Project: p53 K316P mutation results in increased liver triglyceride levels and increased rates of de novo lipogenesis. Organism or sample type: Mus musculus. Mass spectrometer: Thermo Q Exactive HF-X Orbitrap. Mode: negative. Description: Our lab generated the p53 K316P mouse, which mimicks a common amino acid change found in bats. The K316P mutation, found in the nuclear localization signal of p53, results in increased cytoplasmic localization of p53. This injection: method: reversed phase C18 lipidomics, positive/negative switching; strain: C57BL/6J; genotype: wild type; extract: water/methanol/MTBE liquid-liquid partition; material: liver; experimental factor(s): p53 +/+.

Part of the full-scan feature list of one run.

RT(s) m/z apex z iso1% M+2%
7 218.7362 2.2e5 - - -
9 267.1440 7.7e4 - - -
11 861.6022 1.2e5 - - -
11 257.0289 8.4e4 - - -
11 492.9919 8.0e4 - - -
11 254.9863 8.2e4 - - -
12 660.9889 7.5e4 - - -
14 862.5614 1.0e5 - - -
14 314.9875 9.4e4 - - -
14 332.9982 8.3e4 - - -
15 232.7640 8.9e4 - - -
16 242.9871 6.2e4 - - -
18 863.5451 4.3e5 - - -
18 862.5442 1.0e5 - - -
19 1216.8315 1.2e5 - - -
19 264.9909 8.7e4 - - -
22 660.9898 1.1e5 - - -
22 258.0208 9.9e4 - - -
22 358.9948 6.1e4 - - -
23 1075.0756 1.0e5 - - -
23 454.0367 8.5e4 - - -
25 492.9914 1.1e5 - - -
25 336.8596 8.3e4 - - -
27 1201.8384 1.2e5 - - -
27 1265.9818 1.1e5 - - -
27 347.0123 1.0e5 - - -
28 218.7328 2.4e5 - - -
28 302.2189 1.1e5 - - -
28 219.8454 9.7e4 - - -
28 257.0289 9.2e4 - - -
29 894.0452 1.4e5 - - -
29 321.2108 1.2e5 - - -
29 648.0464 1.1e5 - - -
31 440.9998 9.1e4 - - -
32 358.9949 1.0e5 - - -
32 297.2438 7.1e4 - - -
33 864.5318 1.5e5 - - -
33 525.0182 1.1e5 - - -
34 229.0732 7.5e4 - - -
35 305.0229 1.0e5 - - -
35 314.9873 8.8e4 - - -
35 442.9944 5.6e4 - - -
36 381.2326 1.1e5 - - -
36 408.9920 5.8e4 - - -
37 1216.8314 1.3e5 - - -
37 680.0371 1.3e5 - - -
37 497.0964 1.1e5 - - -
38 1765.9491 1.2e5 - - -
38 267.1441 8.5e4 - - -
38 363.0068 7.9e4 - - -
41 306.9997 1.5e5 - - -
41 331.0221 1.1e5 - - -
41 391.0011 7.4e4 - - -
43 218.7289 2.4e5 - - -
43 318.9824 1.0e5 - - -
43 1229.8342 8.0e4 - - -
44 266.9868 9.5e4 - - -
44 485.2794 7.1e4 - - -
45 669.0526 1.1e5 - - -
46 862.5835 3.6e5 - - -
46 440.9994 1.0e5 - - -
48 864.5376 1.7e5 - - -
48 1185.8339 1.2e5 - - -
48 1228.8300 1.0e5 - - -
49 318.9823 8.0e4 - - -
50 305.0227 8.5e4 - - -
50 254.9863 7.0e4 - - -
51 863.6258 1.2e5 - - -
51 441.2534 9.8e4 - - -
51 457.0111 6.6e4 - - -
52 1198.8165 8.8e4 - - -
53 473.0038 6.4e4 - - -
53 391.0003 6.0e4 - - -
54 862.5352 1.4e5 - - -
55 862.6074 4.4e5 - - -
56 307.0000 1.1e5 - - -
57 581.0516 8.6e4 - - -
57 284.0201 6.8e4 - - -
58 863.5893 1.2e5 - - -
59 540.0897 8.0e4 - - -
60 863.5011 2.2e5 - - -
60 1185.8340 1.2e5 - - -
60 542.0892 8.9e4 - - -
62 302.0308 1.2e5 - - -
62 286.9931 8.0e4 - - -
63 314.9873 9.2e4 - - -
63 258.0204 9.1e4 - - -
63 327.0059 9.1e4 - - -
65 219.8452 6.2e5 - - -
66 606.0752 4.6e5 - - -
66 218.7265 2.4e5 - - -
67 215.0327 8.8e5 - - -
67 283.0688 3.8e5 - - -
67 416.1435 1.8e5 - - -
67 485.2790 9.0e4 - - -
69 499.2934 7.3e5 - - -
69 582.2735 4.7e5 - - -
69 357.0560 4.4e5 - - -
69 242.0802 2.9e5 - - -
69 286.9784 2.3e5 - - -
69 383.1168 1.2e5 - - -
70 248.9608 7.6e5 - - -
70 598.2478 2.7e5 - - -
70 500.2876 1.2e5 - - -
72 347.0602 6.2e5 - - -
72 306.0769 1.0e5 - - -
72 861.6040 9.5e4 - - -
73 214.1447 2.0e5 - - -
73 200.1290 1.6e5 - - -
73 361.2027 1.1e5 - - -
73 646.3142 9.6e4 - - -
75 615.3081 7.2e5 1 25 -
75 401.0643 3.4e5 - - -
75 307.0847 1.3e5 - - -
75 372.2394 1.1e5 - - -
75 862.5193 8.4e4 - - -
76 367.1057 1.4e6 1 16 -
76 269.0883 7.4e5 1 17 -
76 366.1095 4.0e5 - - -
76 498.3446 1.9e5 - - -
76 484.3288 1.3e5 - - -
77 277.0739 7.6e5 - - -
77 405.2652 5.3e5 1 28 -
77 533.3129 2.2e5 1 40 -
77 349.2025 1.5e5 - - -
77 423.2761 9.8e4 - - -
77 346.0562 9.4e4 - - -
79 501.3233 8.6e5 - - -
79 499.3091 6.8e5 - - -
79 329.0428 3.5e5 - - -
79 276.0776 2.2e5 - - -
79 292.2287 1.3e5 - - -
79 342.2289 9.2e4 - - -
79 457.0109 6.7e4 - - -
80 353.2338 9.6e4 - - -
81 540.0898 9.0e4 - - -
81 278.0771 8.1e4 - - -
83 500.3111 2.2e5 - - -
83 326.2342 1.3e5 - - -
83 491.0963 1.1e5 - - -
83 864.5542 1.0e5 - - -
83 485.3295 9.8e4 - - -
83 861.6101 9.0e4 - - -
83 452.0372 7.9e4 - - -
84 1185.8335 9.5e4 - - -
84 498.0429 9.1e4 - - -
84 486.3449 8.5e4 - - -
84 257.0045 7.3e4 - - -
85 407.2810 1.0e6 1 25 -
85 502.3263 3.2e5 - - -
85 262.0753 1.5e5 - - -
85 218.7296 1.4e5 - - -
85 324.2184 1.0e5 - - -
85 358.9944 1.0e5 - - -
86 329.2339 1.7e5 - - -
86 373.0112 8.2e4 - - -
88 863.5542 2.6e5 - - -
88 376.2710 2.3e5 - - -
88 319.2031 2.0e5 - - -
88 356.2448 1.2e5 - - -
88 365.1648 9.6e4 - - -
88 485.2794 9.0e4 - - -
89 302.2203 1.3e5 - - -
89 581.0529 7.9e4 - - -
89 327.0063 7.8e4 - - -
89 250.9951 6.2e4 - - -
90 374.2451 1.6e5 - - -
90 302.2069 1.6e5 - - -
90 358.2605 1.2e5 - - -
90 483.0084 9.8e4 - - -
90 669.0525 9.4e4 - - -
92 500.3602 1.9e5 - - -
92 311.2232 1.7e5 - - -
92 468.3339 1.3e5 - - -
92 542.0898 1.0e5 - - -
92 375.0061 9.8e4 - - -
92 304.9838 8.8e4 - - -
92 284.9970 8.7e4 - - -
92 248.9960 8.5e4 - - -
92 346.9946 7.3e4 - - -
92 247.0003 6.3e4 - - -
93 863.5305 4.1e5 1 36 -
93 306.9997 1.2e5 - - -
93 371.2447 8.5e4 - - -
93 461.0049 7.5e4 - - -
94 331.2495 1.9e5 - - -
94 1135.7560 1.5e5 - - -
94 390.2405 1.2e5 - - -
94 284.0204 8.5e4 - - -
95 313.2389 2.7e5 - - -
95 218.7338 1.7e5 - - -
95 894.0445 1.1e5 - - -
95 442.3183 9.8e4 - - -
95 439.0018 8.4e4 - - -
95 318.9997 8.1e4 - - -
95 386.9885 8.0e4 - - -
95 320.9975 7.6e4 - - -
96 456.3338 2.6e5 - - -
96 540.0897 1.1e5 - - -
96 863.5908 8.5e4 - - -
